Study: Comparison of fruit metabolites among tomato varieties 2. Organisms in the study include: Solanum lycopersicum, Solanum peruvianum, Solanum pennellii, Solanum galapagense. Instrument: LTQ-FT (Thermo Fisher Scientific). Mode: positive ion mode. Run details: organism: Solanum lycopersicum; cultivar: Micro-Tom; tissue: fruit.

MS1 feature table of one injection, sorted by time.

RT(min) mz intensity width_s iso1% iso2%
8.67 409.019 5.2e4 25 - -
8.67 249.206 5.0e4 39 - -
8.67 286.103 2.1e4 26 - -
8.67 245.077 1.9e4 26 - -
8.67 500.118 8.4e3 37 - -
8.67 204.087 7.8e3 13 - -
8.67 232.521 6.8e3 17 - -
8.67 810.380 6.6e3 19 - -
8.67 906.908 4.5e3 14 - -
8.70 193.035 3.1e4 7 - -
8.70 266.233 1.6e4 50 - -
8.70 604.621 7.8e3 34 - -
8.70 811.436 4.1e3 20 - -
8.72 198.185 1.5e4 12 - -
8.72 907.431 1.3e4 125 - -
8.72 231.993 5.3e3 20 - -
8.75 810.900 1.9e4 44 - -
8.75 197.096 9.3e3 20 - -
8.75 256.043 6.5e3 56 - -
8.75 615.036 5.7e3 29 - -
8.75 281.008 5.6e3 27 - -
8.78 404.035 2.5e4 7 - -
8.78 294.264 1.6e4 10 - -
8.78 1002.942 1.1e4 88 - -
8.78 325.043 9.5e3 12 - -
8.78 224.186 5.8e3 22 - -
8.78 540.603 4.8e3 20 - -
8.78 378.045 4.7e3 55 - -
8.81 402.088 3.3e4 8 18 -
8.81 906.428 2.7e4 79 - -
8.81 218.066 1.3e4 37 - -
8.81 252.217 9.7e3 60 - -
8.81 437.104 7.2e3 41 - -
8.81 215.016 6.5e3 42 - -
8.81 398.257 5.1e3 15 - -
8.81 308.087 2.9e3 12 - -
8.84 245.077 2.1e4 22 - -
8.84 177.039 7.5e3 48 - -
8.84 407.031 7.2e3 90 - -
8.84 609.309 3.9e3 13 - -
8.86 404.035 1.4e4 31 - -
8.86 410.023 7.8e3 89 - -
8.86 191.085 4.9e3 14 - -
8.86 326.072 3.8e3 7 - -
8.89 377.041 5.3e4 30 - -
8.89 308.092 3.9e4 10 - -
8.89 906.929 2.6e4 110 23 -
8.89 150.058 1.4e4 20 - -
8.89 541.281 1.0e4 61 - -
8.89 287.222 8.6e3 41 - -
8.89 427.030 7.6e3 29 - -
8.89 793.072 4.5e3 10 - -
8.92 380.042 7.4e3 27 - -
8.92 1099.458 6.7e3 13 - -
8.92 619.044 6.6e3 51 - -
8.92 438.974 4.9e3 15 - -
8.95 210.061 5.7e4 7 - -
8.95 342.085 1.4e4 25 - -
8.95 197.096 7.5e3 15 - -
8.95 1003.445 6.5e3 20 - -
8.98 308.091 4.6e4 8 - -
9.01 210.061 5.1e4 7 - -
9.01 230.990 4.7e4 5 - -
9.03 236.184 3.0e4 17 - -
9.03 286.103 1.8e4 29 - -
9.03 322.035 8.0e3 31 - -
9.06 230.990 4.2e4 12 - -
9.06 385.061 1.7e4 9 - -
9.06 198.185 1.5e4 31 - -
9.06 604.621 7.0e3 27 - -
9.06 379.042 5.0e3 34 - -
9.09 402.088 2.7e4 17 - -
9.09 193.034 2.6e4 9 - -
9.12 409.019 4.3e4 33 - -
9.12 230.990 3.9e4 10 - -
9.12 308.021 9.6e3 19 - -
9.12 197.096 8.2e3 19 - -
9.12 163.060 7.8e3 27 - -
9.15 381.035 1.6e4 20 - -
9.15 615.035 4.8e3 29 - -
9.15 142.098 4.0e3 29 - -
9.15 210.062 3.8e3 22 - -
9.18 234.061 5.4e4 22 8 -
9.18 236.184 3.1e4 10 - -
9.18 193.034 2.3e4 29 - -
9.18 324.207 1.4e4 69 - -
9.18 810.878 5.7e3 14 - -
9.18 311.995 4.8e3 27 - -
9.21 234.063 6.1e3 12 - -
9.21 454.130 5.9e3 44 - -
9.21 238.092 5.8e3 31 - -
9.21 612.290 4.8e3 14 - -
9.23 245.077 2.0e4 26 - -
9.23 382.029 1.1e4 71 - -
9.26 540.946 1.8e4 91 - -
9.26 207.159 1.2e4 9 - -
9.26 609.309 5.1e3 35 - -
9.26 236.178 3.1e3 12 - -
9.29 294.264 2.5e4 34 - -
9.29 235.182 2.0e4 9 - -
9.29 322.077 1.3e4 7 - -
9.29 810.934 9.1e3 47 - -
9.29 143.118 7.6e3 21 - -
9.32 810.446 3.4e3 19 - -
9.35 198.185 1.3e4 12 - -
9.35 391.284 1.2e4 49 - -
9.35 609.240 5.6e3 9 - -
9.38 540.612 2.2e4 102 - -
9.38 266.233 2.0e4 44 - -
9.38 171.076 1.4e4 12 - -
9.38 812.418 7.1e3 17 - -
9.41 294.264 2.2e4 8 24 -
9.41 810.432 1.3e4 87 35 -
9.41 385.061 8.1e3 9 - -
9.41 1101.730 4.8e3 49 - -
9.44 230.990 3.3e4 12 - -
9.44 551.853 7.1e3 12 - -
9.47 259.092 9.1e3 8 - -
9.47 281.008 8.3e3 55 - -
9.47 540.604 5.9e3 27 - -
9.49 171.076 2.0e4 8 - -
9.49 308.001 1.3e4 135 - -
9.52 198.185 1.6e4 9 - -
9.52 197.096 8.5e3 30 - -
9.55 810.397 3.2e4 51 - -
9.55 235.182 1.7e4 10 - -
9.55 224.186 7.8e3 38 - -
9.55 811.451 3.7e3 10 - -
9.58 818.411 1.5e4 57 - -
9.61 385.061 4.3e3 12 - -
9.64 259.092 3.0e4 11 - -
9.64 339.103 8.5e3 23 - -
9.67 610.294 1.2e4 112 - -
9.67 812.418 9.8e3 23 - -
9.67 1119.725 8.6e3 43 - -
9.70 308.001 1.1e4 29 - -
9.70 810.879 9.8e3 25 - -
9.73 610.273 2.5e4 146 - -
9.73 193.034 1.1e4 18 - -
9.73 279.159 8.7e3 14 - -
9.76 379.038 4.8e4 177 - -
9.79 811.918 2.4e4 82 - -
9.79 381.035 1.6e4 140 - -
9.79 818.913 1.3e4 41 - -
9.79 612.207 7.1e3 43 - -
9.82 171.076 3.6e4 18 - -
9.82 207.159 1.6e4 56 - -
9.82 143.118 8.8e3 10 - -
9.85 198.185 1.6e4 21 - -
9.85 1118.722 1.2e4 69 - -
9.87 373.135 2.2e4 8 - -
9.87 469.353 9.5e3 28 - -
9.90 324.059 2.9e4 7 - -
9.96 308.084 4.9e4 8 - -
9.96 349.067 2.8e4 6 - -
9.96 150.058 2.3e4 8 - -
9.96 252.217 1.2e4 39 - -
9.96 239.212 9.2e3 11 - -
9.98 556.092 6.0e4 6 - -
9.98 378.039 2.5e4 47 - -
9.98 378.046 1.1e4 15 - -
10.01 259.092 5.1e4 20 - -
10.01 540.097 4.5e4 8 - -
10.01 380.042 5.1e3 34 - -
10.04 210.061 6.7e4 6 - -
10.04 193.034 2.6e4 5 - -
10.06 230.990 4.9e4 18 - -
10.06 245.077 1.3e4 21 - -
10.06 198.185 1.2e4 25 - -
10.06 1102.665 6.6e3 37 - -
10.09 402.088 4.7e4 19 16 -
10.09 596.061 3.3e4 14 - -
10.09 437.972 1.4e4 14 - -
10.09 786.142 1.4e4 14 - -
10.12 238.092 1.6e4 16 - -
10.12 540.612 1.5e4 9 - -
10.15 1153.167 6.4e4 11 44 -
10.15 769.114 5.8e4 13 27 -
10.15 577.088 3.7e4 13 - -
10.15 1249.181 3.6e4 9 95 -
10.15 1153.669 3.4e4 9 82 -
10.15 321.093 1.4e4 11 - -
10.15 692.075 1.4e4 14 - -
10.15 322.067 4.5e3 11 - -
10.18 500.048 3.3e4 16 38 -
10.18 1345.194 1.4e4 7 98 -
10.18 769.098 9.5e3 11 - -
10.21 308.021 1.2e4 28 - -
10.21 407.043 1.2e4 20 - -
10.21 322.082 6.7e3 21 - -
10.24 249.206 3.6e4 14 - -
10.24 423.017 3.3e4 11 - -
10.24 404.035 2.9e4 16 - -
10.24 801.307 1.8e4 28 - -
10.24 309.998 1.3e4 79 - -
10.24 197.096 1.1e4 14 - -
10.24 596.563 1.0e4 9 - -
10.24 1098.453 8.0e3 13 - -
10.24 402.083 6.4e3 20 - -
10.24 204.086 5.1e3 16 - -
